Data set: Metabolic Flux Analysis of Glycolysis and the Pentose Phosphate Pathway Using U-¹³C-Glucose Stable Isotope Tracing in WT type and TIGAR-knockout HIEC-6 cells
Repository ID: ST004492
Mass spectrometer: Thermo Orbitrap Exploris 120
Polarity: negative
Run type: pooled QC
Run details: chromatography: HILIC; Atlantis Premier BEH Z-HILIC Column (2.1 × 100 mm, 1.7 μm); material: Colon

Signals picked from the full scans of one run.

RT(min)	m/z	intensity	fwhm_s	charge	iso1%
4.75	276.0546	1.6e5	3	-	-
4.75	155.0825	1.5e5	3	-	-
4.75	511.1063	1.3e5	2	-	-
4.76	238.0807	8.3e5	4	-	-
4.76	96.0203	4.1e5	3	-	-
4.76	160.0377	3.7e5	3	-	-
4.76	856.3271	3.4e5	2	-	-
4.76	135.0424	3.1e5	3	-	-
4.76	121.0155	2.9e5	4	-	-
4.76	88.0403	2.5e5	19	-	-
4.76	471.1610	1.7e5	2	-	-
4.76	858.2820	1.5e5	2	-	-
4.76	648.0963	1.5e5	5	-	-
4.76	242.1142	1.4e5	3	-	-
4.76	216.3151	1.3e5	2	-	-
4.76	651.1775	7.6e5	2	1	29
4.76	320.0839	5.0e5	4	-	-
4.76	384.1718	4.7e5	3	-	-
4.76	84.9906	4.4e5	3	-	-
4.76	478.0770	3.9e5	3	-	-
4.76	699.2425	3.9e5	3	1	34
4.76	80.0015	3.5e5	4	-	-
4.76	258.1095	3.1e5	3	-	-
4.76	118.0160	3.0e5	2	-	-
4.76	161.0217	2.9e5	4	-	-
4.76	144.0315	2.5e5	3	-	-
4.76	781.2460	2.5e5	3	-	-
4.76	117.0205	2.1e5	5	-	-
4.76	133.0268	2.1e5	3	-	-
4.76	356.0168	1.9e5	3	-	-
4.76	250.9757	1.7e5	2	-	-
4.76	280.0030	1.6e5	3	-	-
4.76	136.0264	1.3e5	3	-	-
4.76	436.1104	1.2e5	2	-	-
4.77	332.0398	8.1e5	5	-	-
4.77	542.1575	5.2e5	3	-	-
4.77	624.1609	3.1e5	2	-	-
4.77	116.0717	2.2e5	25	-	-
4.77	434.0711	1.5e5	3	-	-
4.77	482.1368	1.4e5	3	-	-
